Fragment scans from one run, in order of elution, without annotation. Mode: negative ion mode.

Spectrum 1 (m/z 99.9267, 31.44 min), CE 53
53.3413 ... 796
64.7975 ... 854
72.3823 ... 1000
74.9709 ... 998
77.6225 ... 864
77.8742 ... 830
81.5039 ... 988
81.8488 ... 849
97.7954 ... 974

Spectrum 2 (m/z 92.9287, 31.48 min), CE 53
64.0068 ... 420
65.0144 ... 853
83.0537 ... 498
90.0623 ... 515
92.9289 ... 1000

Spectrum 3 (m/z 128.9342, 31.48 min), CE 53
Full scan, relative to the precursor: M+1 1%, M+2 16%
63.2141 ... 474
84.9434 ... 1000
115.8025 ... 541
120.1007 ... 474
125.4170 ... 436

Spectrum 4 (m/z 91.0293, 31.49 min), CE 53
52.9707 ... 661
54.0903 ... 721
68.0547 ... 743
75.1496 ... 699
75.7387 ... 718
76.6291 ... 801
87.9798 ... 1000

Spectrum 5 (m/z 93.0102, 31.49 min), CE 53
55.9062 ... 323
62.0589 ... 422
65.0146 ... 451
73.8742 ... 399
93.0104 ... 1000

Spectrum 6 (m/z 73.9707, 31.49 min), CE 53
62.5752 ... 875
71.7219 ... 1000

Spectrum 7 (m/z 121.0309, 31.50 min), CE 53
56.5547 ... 780
58.3031 ... 698
70.5957 ... 721
71.1428 ... 810
91.9766 ... 830
121.0309 ... 1000

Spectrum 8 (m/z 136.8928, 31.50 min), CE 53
75.9783 ... 593
88.0539 ... 740
93.0353 ... 1000
116.9221 ... 916
117.9714 ... 651

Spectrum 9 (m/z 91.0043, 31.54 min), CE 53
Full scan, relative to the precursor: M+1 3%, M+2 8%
57.2621 ... 888
85.9600 ... 1000

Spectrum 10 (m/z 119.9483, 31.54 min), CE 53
50.9041 ... 32
53.3133 ... 38
59.1776 ... 32
59.8425 ... 35
61.9884 ... 1000
69.6548 ... 33
76.3615 ... 32
85.0650 ... 40
85.4888 ... 36
86.4931 ... 34
100.2013 ... 37

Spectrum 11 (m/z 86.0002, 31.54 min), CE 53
50.5702 ... 158
51.6960 ... 170
55.5764 ... 206
55.8492 ... 214
69.1283 ... 185
75.7807 ... 209
81.1521 ... 202
83.1084 ... 193
86.0003 ... 1000

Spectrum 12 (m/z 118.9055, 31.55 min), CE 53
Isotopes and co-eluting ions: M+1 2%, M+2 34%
52.5263 ... 760
56.8143 ... 958
57.7117 ... 865
96.6884 ... 1000

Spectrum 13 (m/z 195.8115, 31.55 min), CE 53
51.6173 ... 188
83.6367 ... 218
92.8405 ... 203
160.8435 ... 1000
167.5732 ... 220
183.1510 ... 240
188.3931 ... 226

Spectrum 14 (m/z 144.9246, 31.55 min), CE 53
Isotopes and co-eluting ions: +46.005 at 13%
52.5295 ... 763
63.8889 ... 945
69.6643 ... 836
75.7361 ... 982
89.0608 ... 822
98.8254 ... 947
109.5927 ... 953
127.2528 ... 1000

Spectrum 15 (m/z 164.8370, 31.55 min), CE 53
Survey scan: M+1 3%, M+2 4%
66.3793 ... 638
87.6777 ... 672
92.9559 ... 713
94.3233 ... 763
130.4747 ... 706
154.8337 ... 843
164.8375 ... 1000

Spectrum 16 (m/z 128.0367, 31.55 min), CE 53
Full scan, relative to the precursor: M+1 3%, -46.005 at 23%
56.7229 ... 917
58.2203 ... 880
75.4377 ... 1000
80.3800 ... 949
87.7706 ... 938
88.6497 ... 955

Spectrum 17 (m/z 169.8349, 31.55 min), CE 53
50.0309 ... 422
55.0863 ... 514
56.0528 ... 537
85.9758 ... 600
134.8664 ... 1000
154.8851 ... 547

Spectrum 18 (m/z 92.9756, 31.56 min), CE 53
62.9431 ... 681
65.0145 ... 1000
65.9989 ... 648
80.8730 ... 671

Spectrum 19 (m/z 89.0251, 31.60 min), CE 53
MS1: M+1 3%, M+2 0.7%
70.8796 ... 10
71.0139 ... 26
87.0093 ... 23
89.0251 ... 1000

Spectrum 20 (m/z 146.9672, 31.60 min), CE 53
61.9883 ... 1000
62.9626 ... 16
66.0587 ... 22
135.8283 ... 21

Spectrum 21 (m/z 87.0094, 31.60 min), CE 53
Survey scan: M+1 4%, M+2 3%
55.2292 ... 631
66.2892 ... 754
67.3675 ... 781
68.5610 ... 703
73.5807 ... 1000
83.0517 ... 714
87.0094 ... 940

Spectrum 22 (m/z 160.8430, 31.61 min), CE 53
52.0284 ... 216
56.0015 ... 242
57.9336 ... 238
80.0843 ... 301
160.8432 ... 1000

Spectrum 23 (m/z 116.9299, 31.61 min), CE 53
50.7483 ... 124
52.8863 ... 148
56.6137 ... 139
73.0297 ... 224
80.1630 ... 150
83.6935 ... 155
99.9267 ... 1000
102.8180 ... 184
116.9302 ... 655

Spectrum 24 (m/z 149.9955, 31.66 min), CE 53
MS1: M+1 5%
51.8897 ... 958
54.5356 ... 778
56.6559 ... 998
56.6865 ... 882
66.9731 ... 860
76.2883 ... 918
80.4625 ... 787
87.4593 ... 825
92.4865 ... 985
103.1623 ... 854
108.9145 ... 1000

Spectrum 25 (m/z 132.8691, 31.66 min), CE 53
57.9755 ... 345
107.8798 ... 349
132.8695 ... 1000

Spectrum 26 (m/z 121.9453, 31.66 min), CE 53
61.9883 ... 1000
62.9815 ... 102
69.0182 ... 100
77.0567 ... 120
79.9962 ... 131

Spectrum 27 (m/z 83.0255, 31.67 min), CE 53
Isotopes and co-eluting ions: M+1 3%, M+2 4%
61.9398 ... 340
77.9744 ... 295
83.0255 ... 1000

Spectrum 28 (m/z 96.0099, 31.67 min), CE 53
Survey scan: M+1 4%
50.0032 ... 562
68.0142 ... 1000
87.0342 ... 377
96.0099 ... 449

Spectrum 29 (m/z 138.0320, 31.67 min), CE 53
51.2037 ... 783
51.5792 ... 1000
51.8676 ... 816
60.0087 ... 805
60.9558 ... 746
72.7418 ... 821
78.5438 ... 911
79.4508 ... 961
91.3813 ... 914
109.0618 ... 897
132.2859 ... 973

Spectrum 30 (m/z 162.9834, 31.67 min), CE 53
50.8129 ... 717
58.9980 ... 891
84.2065 ... 1000
90.9933 ... 751
91.5820 ... 882
108.1832 ... 961
141.6538 ... 829

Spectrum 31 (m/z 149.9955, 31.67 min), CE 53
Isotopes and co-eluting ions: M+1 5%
52.1454 ... 767
56.3600 ... 704
73.4191 ... 732
92.3964 ... 824
121.9051 ... 855
126.6331 ... 1000
139.4458 ... 802
148.2845 ... 842

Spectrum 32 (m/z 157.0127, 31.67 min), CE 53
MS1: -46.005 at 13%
82.6996 ... 583
89.0252 ... 496
91.9750 ... 1000

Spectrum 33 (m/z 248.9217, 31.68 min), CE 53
63.1577 ... 613
67.6853 ... 634
91.9761 ... 1000
103.9221 ... 738
183.3488 ... 963

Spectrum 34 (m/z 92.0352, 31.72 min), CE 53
62.9085 ... 182
64.4846 ... 202
69.1242 ... 199
77.0469 ... 217
92.0352 ... 1000

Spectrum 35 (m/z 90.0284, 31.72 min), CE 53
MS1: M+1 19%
52.9717 ... 190
54.8301 ... 172
90.0286 ... 1000

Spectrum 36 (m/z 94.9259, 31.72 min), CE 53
51.6401 ... 735
55.0649 ... 731
68.3612 ... 1000
86.7055 ... 938

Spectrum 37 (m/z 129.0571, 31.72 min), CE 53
57.9102 ... 364
68.8889 ... 398
84.9436 ... 1000
112.9738 ... 425

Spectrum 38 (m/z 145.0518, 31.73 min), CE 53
59.5750 ... 746
61.8395 ... 767
68.8781 ... 850
71.6311 ... 931
78.5749 ... 1000
80.6039 ... 840
94.4407 ... 953

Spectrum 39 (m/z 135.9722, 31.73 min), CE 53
51.5858 ... 711
55.5928 ... 812
75.2876 ... 793
81.2205 ... 803
105.0367 ... 1000

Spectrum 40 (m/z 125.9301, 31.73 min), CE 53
58.6504 ... 858
75.2994 ... 909
101.6057 ... 1000

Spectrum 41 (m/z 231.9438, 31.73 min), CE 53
50.4554 ... 616
53.9524 ... 611
55.6498 ... 793
60.5476 ... 781
61.4743 ... 953
63.7588 ... 864
97.8316 ... 825
139.0813 ... 877
154.6626 ... 849
164.5705 ... 1000
167.3101 ... 921
174.2332 ... 791
187.2539 ... 903

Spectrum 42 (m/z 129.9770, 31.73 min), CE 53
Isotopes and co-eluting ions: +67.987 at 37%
94.7571 ... 1000
98.2869 ... 1000

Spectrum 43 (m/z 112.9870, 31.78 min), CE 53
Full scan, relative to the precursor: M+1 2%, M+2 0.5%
68.9958 ... 1000
87.7484 ... 89

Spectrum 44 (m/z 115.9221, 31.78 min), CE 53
53.1742 ... 660
53.3404 ... 747
54.0831 ... 731
55.1422 ... 743
61.5661 ... 842
75.1250 ... 850
79.8107 ... 1000
95.6843 ... 887

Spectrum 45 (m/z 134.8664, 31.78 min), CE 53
50.9852 ... 183
99.9269 ... 519
127.8399 ... 171
134.8669 ... 1000

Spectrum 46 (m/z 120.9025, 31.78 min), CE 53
52.4619 ... 916
53.4337 ... 840
56.0678 ... 852
67.9853 ... 985
97.6045 ... 1000

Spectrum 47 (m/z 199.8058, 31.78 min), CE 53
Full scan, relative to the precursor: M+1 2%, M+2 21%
52.1175 ... 705
54.1310 ... 760
57.4131 ... 686
72.1227 ... 815
113.7983 ... 950
164.8370 ... 1000
184.2429 ... 929

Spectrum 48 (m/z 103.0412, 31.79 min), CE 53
62.0552 ... 730
69.0970 ... 733
90.0776 ... 872
91.9741 ... 1000
92.9023 ... 833

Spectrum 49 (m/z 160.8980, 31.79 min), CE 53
68.2508 ... 828
72.2263 ... 949
73.8825 ... 845
107.4861 ... 1000
121.1615 ... 858

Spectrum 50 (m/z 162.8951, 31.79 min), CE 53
61.9882 ... 725
63.1371 ... 669
65.4605 ... 621
80.8063 ... 663
83.2550 ... 674
83.7930 ... 618
90.4538 ... 729
91.9741 ... 1000
111.3726 ... 695
122.2696 ... 633

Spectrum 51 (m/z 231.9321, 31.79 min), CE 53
61.9883 ... 1000
88.1161 ... 543
151.9554 ... 701
174.8830 ... 592

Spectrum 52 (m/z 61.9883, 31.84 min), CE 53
61.9883 ... 1000

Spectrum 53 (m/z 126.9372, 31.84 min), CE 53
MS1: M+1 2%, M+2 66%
53.1323 ... 282
63.2527 ... 326
66.7436 ... 316
82.9466 ... 1000
109.4322 ... 365

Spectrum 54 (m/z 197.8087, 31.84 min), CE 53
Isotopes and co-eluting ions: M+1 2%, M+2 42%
66.1638 ... 455
68.4268 ... 431
100.6043 ... 455
135.7104 ... 449
162.8397 ... 1000
170.0604 ... 480
197.8094 ... 505

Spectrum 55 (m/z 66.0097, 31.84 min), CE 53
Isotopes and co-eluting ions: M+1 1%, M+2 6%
52.5541 ... 44
52.6624 ... 42
66.0098 ... 1000

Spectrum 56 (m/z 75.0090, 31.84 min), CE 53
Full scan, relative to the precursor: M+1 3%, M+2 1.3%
53.1793 ... 310
58.0421 ... 299
61.9117 ... 308
67.3355 ... 307
67.5728 ... 313
68.9686 ... 365
75.0091 ... 1000

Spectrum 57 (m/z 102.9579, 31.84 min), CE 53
61.6186 ... 896
63.0678 ... 830
94.1105 ... 1000

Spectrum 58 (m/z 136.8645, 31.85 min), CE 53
60.2041 ... 501
70.6892 ... 468
93.0357 ... 1000
101.5582 ... 493
114.0214 ... 682

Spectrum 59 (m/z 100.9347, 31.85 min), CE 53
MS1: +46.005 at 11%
51.6306 ... 637
54.4086 ... 635
66.7270 ... 987
83.1472 ... 786
85.1417 ... 834
87.4825 ... 823
100.9347 ... 1000

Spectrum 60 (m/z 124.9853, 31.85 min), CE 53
60.1416 ... 689
61.9883 ... 808
90.2879 ... 780
105.7274 ... 1000
110.9944 ... 782

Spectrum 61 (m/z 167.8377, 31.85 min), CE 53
69.4287 ... 878
129.5509 ... 819
132.8692 ... 1000

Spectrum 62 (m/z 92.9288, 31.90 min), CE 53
65.0145 ... 1000
66.0765 ... 514
92.9291 ... 778

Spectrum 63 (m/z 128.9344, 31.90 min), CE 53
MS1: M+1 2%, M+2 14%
52.1442 ... 288
53.1604 ... 286
80.5304 ... 296
84.9437 ... 1000
91.9751 ... 378
106.2647 ... 321

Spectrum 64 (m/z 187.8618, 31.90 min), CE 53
57.5057 ... 804
61.9883 ... 975
65.3622 ... 766
70.2146 ... 923
71.6324 ... 1000
91.0632 ... 788

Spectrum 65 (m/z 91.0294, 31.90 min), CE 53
50.5506 ... 960
54.8701 ... 977
58.5432 ... 940
75.6844 ... 1000

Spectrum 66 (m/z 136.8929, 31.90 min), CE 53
64.0750 ... 568
79.0372 ... 721
83.9860 ... 639
91.9756 ... 840
93.0353 ... 1000
116.8854 ... 764

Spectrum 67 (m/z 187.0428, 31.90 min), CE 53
91.9766 ... 1000
115.0221 ... 975
167.1893 ... 611
172.8701 ... 613
172.8844 ... 665

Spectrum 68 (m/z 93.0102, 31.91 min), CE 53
65.0145 ... 976
89.1195 ... 625
93.0105 ... 1000

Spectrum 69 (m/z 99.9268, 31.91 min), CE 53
52.1325 ... 596
55.1021 ... 684
60.1907 ... 622
68.4072 ... 693
79.6498 ... 786
82.1540 ... 695
99.9268 ... 1000

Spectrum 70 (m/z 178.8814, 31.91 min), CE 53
53.0018 ... 633
68.6090 ... 787
75.1336 ... 694
104.1883 ... 807
114.9380 ... 1000
124.2594 ... 779
124.2962 ... 825

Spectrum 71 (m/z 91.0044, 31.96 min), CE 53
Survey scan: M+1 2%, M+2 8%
51.4370 ... 862
87.0003 ... 1000

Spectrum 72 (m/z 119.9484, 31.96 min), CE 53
51.5447 ... 28
56.5053 ... 27
56.7356 ... 33
61.9883 ... 1000
87.7461 ... 33

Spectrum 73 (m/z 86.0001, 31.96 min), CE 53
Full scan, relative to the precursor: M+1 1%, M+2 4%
51.0597 ... 219
61.9778 ... 240
65.7357 ... 214
83.1631 ... 260
86.0001 ... 1000

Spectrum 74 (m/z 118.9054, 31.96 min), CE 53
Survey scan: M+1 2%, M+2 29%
51.5920 ... 747
53.2586 ... 844
75.4737 ... 827
82.4178 ... 1000

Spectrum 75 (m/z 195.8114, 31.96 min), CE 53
73.0181 ... 220
121.0288 ... 247
143.1104 ... 254
160.8433 ... 1000
167.0491 ... 275
184.0107 ... 287
195.8124 ... 518

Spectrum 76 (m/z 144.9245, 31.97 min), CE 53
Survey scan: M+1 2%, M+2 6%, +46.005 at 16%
57.1224 ... 1000
60.5761 ... 741
96.0854 ... 810
104.6489 ... 815
108.4372 ... 936

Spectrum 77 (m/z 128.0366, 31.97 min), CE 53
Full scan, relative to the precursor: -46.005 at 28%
73.6944 ... 715
81.1390 ... 740
89.1654 ... 718
105.5467 ... 1000

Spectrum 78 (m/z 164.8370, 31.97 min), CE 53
54.3154 ... 624
59.6884 ... 687
60.5476 ... 777
63.5618 ... 747
73.3304 ... 695
77.3320 ... 681
78.4437 ... 685
80.8068 ... 704
82.2868 ... 799
90.1966 ... 769
134.9563 ... 731
164.8381 ... 1000

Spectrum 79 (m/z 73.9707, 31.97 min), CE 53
58.6878 ... 930
61.4670 ... 1000

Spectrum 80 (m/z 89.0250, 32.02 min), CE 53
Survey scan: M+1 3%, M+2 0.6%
71.0140 ... 33
87.0095 ... 23
89.0252 ... 1000

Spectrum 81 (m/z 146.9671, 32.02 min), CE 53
51.3977 ... 12
51.9568 ... 13
61.9883 ... 1000
76.0700 ... 14
105.1471 ... 16

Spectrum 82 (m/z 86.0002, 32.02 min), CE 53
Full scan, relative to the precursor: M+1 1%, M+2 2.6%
63.2330 ... 860
66.8264 ... 1000
81.6427 ... 881

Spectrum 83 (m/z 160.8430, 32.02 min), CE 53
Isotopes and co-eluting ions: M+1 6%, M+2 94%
51.5584 ... 390
58.4235 ... 409
70.4928 ... 406
75.4476 ... 428
91.9764 ... 600
107.2301 ... 447
160.8440 ... 1000

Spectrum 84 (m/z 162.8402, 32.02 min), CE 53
79.0263 ... 333
116.0950 ... 342
116.1229 ... 317
162.8408 ... 1000

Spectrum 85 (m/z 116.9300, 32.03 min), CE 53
51.7274 ... 163
57.2827 ... 148
62.5247 ... 115
69.2635 ... 137
75.6737 ... 135
79.3550 ... 143
93.0294 ... 160
99.9268 ... 1000
116.9298 ... 592

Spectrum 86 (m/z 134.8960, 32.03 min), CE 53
91.9747 ... 380
99.9269 ... 529
134.8962 ... 1000

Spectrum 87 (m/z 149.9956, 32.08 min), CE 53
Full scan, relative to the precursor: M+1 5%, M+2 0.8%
51.7790 ... 805
55.5792 ... 865
81.8776 ... 929
82.9942 ... 829
89.6992 ... 1000
142.6063 ... 850

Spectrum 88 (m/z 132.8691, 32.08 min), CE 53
56.6019 ... 270
57.5270 ... 264
78.6462 ... 286
125.8564 ... 274
132.8692 ... 1000

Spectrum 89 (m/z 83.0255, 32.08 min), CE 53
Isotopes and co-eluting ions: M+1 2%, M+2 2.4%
67.7735 ... 242
83.0257 ... 1000

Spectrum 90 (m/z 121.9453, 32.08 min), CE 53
50.3818 ... 112
55.4758 ... 101
61.9883 ... 1000
67.6779 ... 115
74.4032 ... 102
79.2518 ... 106
80.4165 ... 116
85.8232 ... 102
100.5485 ... 117

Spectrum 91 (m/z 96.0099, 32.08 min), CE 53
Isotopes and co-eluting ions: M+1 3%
53.4908 ... 311
68.0142 ... 1000
81.3968 ... 340
84.9983 ... 340

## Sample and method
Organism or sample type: Rattus norvegicus
Acquired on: Thermo Q Exactive Orbitrap
Study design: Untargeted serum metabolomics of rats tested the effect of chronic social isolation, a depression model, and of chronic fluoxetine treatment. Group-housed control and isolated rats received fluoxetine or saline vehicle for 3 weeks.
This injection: material: serum; treatment: fluoxetine; dose: 15 mg/kg/day; health: chronic social isolation (depression model); time: 3 weeks treatment
Title: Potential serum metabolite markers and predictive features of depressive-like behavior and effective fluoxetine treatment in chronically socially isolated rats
